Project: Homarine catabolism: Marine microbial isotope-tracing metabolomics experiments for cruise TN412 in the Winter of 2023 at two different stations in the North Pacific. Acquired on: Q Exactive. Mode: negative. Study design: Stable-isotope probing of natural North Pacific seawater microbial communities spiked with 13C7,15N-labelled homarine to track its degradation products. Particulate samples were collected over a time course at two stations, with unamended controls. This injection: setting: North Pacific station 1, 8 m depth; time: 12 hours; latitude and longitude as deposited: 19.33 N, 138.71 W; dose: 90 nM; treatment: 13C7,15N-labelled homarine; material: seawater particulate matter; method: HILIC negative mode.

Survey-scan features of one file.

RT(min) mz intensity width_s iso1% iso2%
21.57 93.008 2.9e5 5 - -
21.57 124.051 2.7e5 11 - -
21.57 69.008 2.4e5 4 - -
21.57 147.067 2.1e5 4 - -
21.57 137.035 1.7e5 6 - -
21.57 189.078 1.7e5 5 - -
21.57 113.035 1.5e5 9 - -
21.57 202.073 1.2e5 7 - -
21.57 137.046 9.4e4 4 - -
21.57 76.003 8.0e4 4 - -
21.57 135.030 7.8e4 11 - -
21.57 79.029 7.4e4 5 - -
21.57 135.067 6.3e4 7 - -
21.57 73.016 6.2e4 7 - -
21.57 183.067 6.1e4 9 - -
21.57 176.046 5.8e4 26 - -
21.57 154.062 5.4e4 15 - -
21.57 93.045 5.2e4 15 - -
21.57 162.030 4.8e4 22 - -
21.57 85.040 4.6e4 15 - -
21.57 119.035 4.4e4 8 - -
21.57 143.036 4.4e4 10 - -
21.59 311.398 8.0e4 8 - -
21.60 117.045 4.0e4 11 - -
21.62 312.897 5.7e4 6 - -
21.62 256.923 5.0e4 48 - -
21.64 215.010 4.5e4 55 - -
21.65 112.985 4.2e4 25 - -
21.65 187.958 4.1e4 56 - -
21.70 61.004 5.5e4 11 - -
21.71 90.009 3.6e5 4 - -
21.71 119.024 1.9e5 4 - -
21.71 89.013 1.7e5 4 - -
21.71 116.024 1.5e5 4 - -
21.71 162.067 1.5e5 6 - -
21.71 161.046 1.3e5 4 - -
21.71 169.051 4.8e4 6 - -
21.73 151.039 5.2e4 23 - -
21.76 61.002 2.0e5 4 - -
21.78 146.024 5.1e4 11 - -
21.79 125.035 2.1e5 9 - -
21.79 61.036 8.8e4 46 - -
21.79 146.055 4.1e4 13 - -
21.79 98.966 4.1e4 30 - -
21.81 253.925 5.1e4 19 - -
21.82 61.017 3.2e5 7 - -
21.85 61.017 2.4e5 7 - -
21.85 254.425 5.6e4 7 - -
21.85 173.977 4.9e4 80 - -
21.85 186.933 4.8e4 16 - -
21.87 257.948 5.3e4 40 - -
21.88 121.051 3.4e5 9 - -
21.88 138.066 1.6e5 16 - -
21.88 202.073 1.2e5 9 - -
21.88 221.445 5.3e4 60 - -
21.88 200.057 5.1e4 13 - -
21.88 73.016 4.1e4 8 - -
21.88 232.084 4.0e4 8 - -
21.88 139.937 4.0e4 28 - -
21.90 66.009 3.5e5 5 - -
21.90 107.024 3.4e5 11 - -
21.90 99.019 1.7e5 6 - -
21.90 89.013 1.5e5 8 - -
21.90 107.037 5.2e4 9 - -
21.90 143.036 4.1e4 7 - -
21.92 61.027 6.8e4 34 - -
21.93 233.934 4.7e4 7 - -
21.93 85.040 4.2e4 5 - -
21.95 256.947 1.0e5 173 - -
21.95 193.973 6.1e4 72 - -
21.95 157.011 4.9e4 34 - -
21.96 254.924 6.7e4 18 - -
21.98 311.398 6.4e4 17 - -
22.01 312.897 5.1e4 15 - -
22.04 96.911 4.1e4 7 - -
22.07 96.959 9.9e4 38 - -
22.10 156.041 6.3e4 22 - -
22.10 149.082 5.6e4 11 - -
22.10 64.018 4.6e4 7 - -
22.10 154.025 4.4e4 7 - -
22.12 179.057 1.7e5 17 - -
22.12 228.089 1.3e5 22 - -
22.12 177.041 9.8e4 21 - -
22.12 115.014 9.0e4 20 - -
22.12 96.019 7.9e4 21 - -
22.12 118.004 7.2e4 18 - -
22.12 109.003 5.6e4 21 - -
22.12 180.041 4.6e4 7 - -
22.12 217.084 4.5e4 11 - -
22.13 96.056 2.3e5 25 - -
22.13 173.083 1.7e5 22 - -
22.13 142.040 1.6e5 17 - -
22.13 178.062 1.5e5 21 - -
22.13 119.060 1.4e5 21 - -
22.13 93.045 1.1e5 9 - -
22.13 219.089 9.9e4 16 - -
22.13 141.030 9.5e4 24 - -
22.13 137.054 9.5e4 23 - -
22.13 176.082 8.5e4 25 - -
22.13 207.088 8.4e4 19 - -
22.13 189.041 8.2e4 21 - -
22.13 153.066 7.8e4 6 - -
22.13 240.089 7.0e4 24 - -
22.13 151.070 6.9e4 6 - -
22.13 126.019 6.5e4 33 - -
22.13 163.051 5.9e4 4 - -
22.13 201.089 5.4e4 9 - -
22.13 253.085 4.7e4 6 - -
22.13 182.047 4.5e4 10 - -
22.13 61.009 4.5e4 14 - -
22.13 143.046 4.4e4 7 - -
22.13 102.019 4.1e4 18 - -
22.15 114.019 1.8e5 26 - -
22.15 109.941 1.1e5 74 - -
22.15 220.939 4.2e4 6 - -
22.16 135.067 1.3e5 23 - -
22.16 234.100 6.1e4 18 - -
22.16 108.032 5.3e4 26 - -
22.16 152.983 5.0e4 21 - -
22.16 77.013 4.8e4 8 - -
22.18 115.029 1.5e5 22 - -
22.18 214.081 1.3e5 87 - -
22.18 176.046 1.2e5 24 - -
22.18 95.060 8.6e4 23 - -
22.18 230.105 8.5e4 25 - -
22.18 174.042 6.9e4 27 - -
22.18 146.046 6.8e4 17 - -
22.18 141.066 6.8e4 24 - -
22.18 124.014 6.2e4 22 - -
22.18 230.068 6.0e4 23 - -
22.18 125.071 5.9e4 57 - -
22.18 141.020 4.1e4 7 - -
22.19 183.067 9.7e4 25 - -
22.19 185.046 7.2e4 17 - -
22.21 122.071 7.8e4 50 - -
22.21 199.074 5.7e4 24 - -
22.21 215.094 5.1e4 19 - -
22.21 129.055 5.0e4 27 - -
22.23 112.039 1.5e5 21 - -
22.23 169.051 9.0e4 27 - -
22.23 112.051 7.7e4 21 - -
22.23 61.027 7.2e4 20 - -
22.23 112.998 5.4e4 13 - -
22.23 209.068 5.3e4 15 - -
22.24 98.024 5.2e5 21 - -
22.24 171.067 4.7e5 21 - -
22.24 125.035 4.7e5 21 - -
22.24 97.040 4.5e5 21 - -
22.24 99.019 4.1e5 21 - -
22.24 69.008 4.0e5 17 - -
22.24 116.024 4.0e5 16 - -
22.24 137.035 3.8e5 17 - -
22.24 160.051 3.7e5 21 - -
22.24 138.066 3.5e5 21 - -
22.24 189.078 3.5e5 21 - -
22.24 152.046 3.4e5 21 - -
22.24 133.040 3.2e5 21 - -
22.24 140.046 3.0e5 14 - -
22.24 73.016 2.9e5 14 - -
22.24 166.062 2.6e5 16 - -
22.24 98.035 2.5e5 21 - -
22.24 123.019 2.4e5 17 - -
22.24 96.008 2.4e5 22 - -
22.24 173.046 2.4e5 21 - -
22.24 146.072 2.2e5 25 - -
22.24 150.030 2.2e5 21 - -
22.24 216.089 2.0e5 7 - -
22.24 127.050 1.9e5 6 - -
22.24 198.078 1.8e5 25 - -
22.24 151.051 1.6e5 17 - -
22.24 188.057 1.5e5 23 - -
22.24 205.073 1.4e5 23 - -
22.24 72.992 1.4e5 14 - -
22.24 154.061 1.3e5 10 - -
22.24 149.035 1.1e5 19 - -
22.24 100.003 9.7e4 26 - -
22.24 232.084 9.5e4 20 - -
22.24 196.063 9.4e4 22 - -
22.24 217.073 8.5e4 13 - -
22.24 229.084 8.0e4 21 - -
22.24 255.923 7.6e4 46 - -
22.24 220.084 7.3e4 8 - -
22.24 84.044 7.2e4 26 - -
22.24 170.047 6.9e4 19 - -
22.24 99.055 6.9e4 22 - -
22.24 164.057 6.8e4 24 - -
22.24 241.084 6.3e4 28 - -
22.24 213.088 6.1e4 15 - -
22.24 226.881 4.6e4 41 - -
22.26 121.040 5.2e5 21 - -
22.26 175.062 5.1e5 21 - -
22.26 119.024 4.6e5 21 - -
22.26 147.067 4.5e5 21 - -
22.26 111.019 4.0e5 21 - -
22.26 161.046 3.6e5 21 - -
22.26 146.035 3.5e5 21 - -
22.26 67.029 3.5e5 21 - -
22.26 89.013 3.2e5 21 - -
22.26 186.078 3.2e5 21 - -
22.26 164.046 3.2e5 16 - -
